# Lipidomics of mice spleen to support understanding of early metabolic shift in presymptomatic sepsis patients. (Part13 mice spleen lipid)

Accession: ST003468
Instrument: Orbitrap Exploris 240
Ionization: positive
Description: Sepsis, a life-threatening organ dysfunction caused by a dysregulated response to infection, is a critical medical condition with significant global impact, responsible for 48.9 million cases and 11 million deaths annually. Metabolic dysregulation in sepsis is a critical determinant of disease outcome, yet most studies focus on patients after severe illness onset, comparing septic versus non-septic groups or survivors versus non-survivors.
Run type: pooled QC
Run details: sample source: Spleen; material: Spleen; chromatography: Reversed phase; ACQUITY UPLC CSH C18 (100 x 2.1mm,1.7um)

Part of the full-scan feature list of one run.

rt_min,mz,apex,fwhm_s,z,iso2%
0.55,441.332,1.3e6,3,-,-
0.55,265.196,1.1e6,2,-,-
0.55,235.185,1.0e6,3,-,-
0.55,219.712,7.7e5,4,-,-
0.55,406.785,6.2e5,3,-,-
0.55,258.170,3.8e5,3,-,-
0.56,256.850,1.8e6,3,-,-
0.56,456.793,8.9e5,3,-,-
0.56,315.204,8.5e5,3,-,-
0.56,469.363,8.5e5,3,1,-
0.56,258.110,6.6e5,3,-,-
0.56,322.212,5.2e5,3,-,-
0.56,696.438,4.6e5,3,-,-
0.56,423.275,4.5e5,3,-,-
0.56,740.463,4.4e5,3,-,-
0.56,489.315,2.5e5,2,-,-
0.56,401.262,2.1e5,3,-,-
0.56,467.301,2.0e5,2,-,-
0.57,476.307,1.7e6,4,-,-
0.57,585.375,1.7e6,3,-,-
0.57,520.333,1.3e6,3,-,-
0.57,246.206,1.3e6,3,-,-
0.57,564.359,1.2e6,3,-,-
0.57,652.411,9.9e5,3,1,-
0.57,629.401,9.8e5,3,1,-
0.57,608.386,8.6e5,3,1,-
0.57,293.191,6.6e5,3,-,-
0.57,239.248,6.3e5,3,-,-
0.57,217.166,2.6e5,3,-,-
0.58,432.280,1.8e6,3,-,-
0.58,388.254,1.6e6,3,-,-
0.58,360.238,1.5e6,3,-,-
0.58,216.196,1.2e6,3,-,-
0.58,344.228,1.2e6,2,-,-
0.58,283.175,1.1e6,4,-,-
0.58,327.202,6.6e5,3,-,-
0.58,528.409,3.6e5,3,-,-
0.58,371.227,2.9e5,3,-,-
0.59,434.780,1.2e6,2,-,-
0.59,239.149,9.3e5,6,-,-
0.60,279.116,1.3e6,5,-,-
0.60,474.270,1.2e6,3,-,-
0.61,241.094,1.8e6,3,-,-
0.61,576.371,1.4e6,4,-,-
0.61,347.204,1.4e6,3,-,-
0.61,222.108,1.3e6,5,-,-
0.61,227.449,1.2e6,3,-,-
0.61,325.222,9.9e5,4,-,-
0.61,367.168,8.8e5,3,-,-
0.62,574.286,1.4e6,4,-,-
0.62,236.024,9.3e5,5,-,-
0.62,329.064,7.1e5,4,-,-
0.63,224.084,1.3e6,5,-,-
0.64,445.970,1.3e6,6,-,-
0.64,292.263,1.2e6,4,-,-
0.64,668.954,1.1e6,5,-,-
0.64,217.106,7.1e5,8,-,-
0.64,298.217,6.9e5,3,-,-
0.64,641.437,6.3e5,5,-,-
0.66,309.227,1.3e6,5,-,-
0.66,282.996,7.1e5,3,-,-
0.66,429.220,7.1e5,5,-,-
0.66,247.144,6.9e5,3,-,-
0.66,226.180,6.0e5,5,-,-
0.66,316.237,4.7e5,3,-,-
0.67,375.210,1.7e6,5,1,-
0.67,667.951,1.6e6,6,2,-
0.67,483.647,1.2e6,8,3,-
0.67,442.337,1.0e6,5,-,-
0.67,300.181,4.6e5,3,-,-
0.67,405.224,3.9e5,4,-,-
0.67,429.190,3.9e5,3,-,-
0.68,384.296,1.3e6,5,-,-
0.68,267.149,4.4e5,3,-,-
0.69,399.070,1.5e6,3,-,-
0.69,446.305,8.6e5,3,-,-
0.69,401.068,6.7e5,3,-,-
0.69,712.412,3.9e5,3,-,-
0.69,445.057,3.5e5,3,-,-
0.70,996.601,1.0e6,10,1,-
0.70,219.712,9.2e5,10,-,-
0.70,372.238,6.9e5,4,-,-
0.70,377.192,4.0e5,3,-,-
0.71,310.025,7.9e5,4,-,-
0.71,279.093,7.6e5,3,-,-
0.71,251.085,3.9e5,3,-,-
0.71,330.191,3.1e5,3,-,-
0.73,421.317,1.7e6,2,-,-
0.73,206.077,1.4e6,5,-,-
0.73,463.365,1.3e6,4,-,-
0.74,547.280,1.9e6,4,-,-
0.74,627.385,1.1e6,8,-,-
0.74,476.266,7.9e5,5,-,-
0.75,297.133,1.8e6,4,-,-
0.75,277.107,1.7e6,3,-,-
0.75,279.123,1.7e6,4,-,-
0.75,441.208,1.4e6,4,-,-
0.75,227.450,1.3e6,3,-,-
0.75,483.248,1.3e6,4,-,-
0.75,486.266,1.2e6,5,-,-
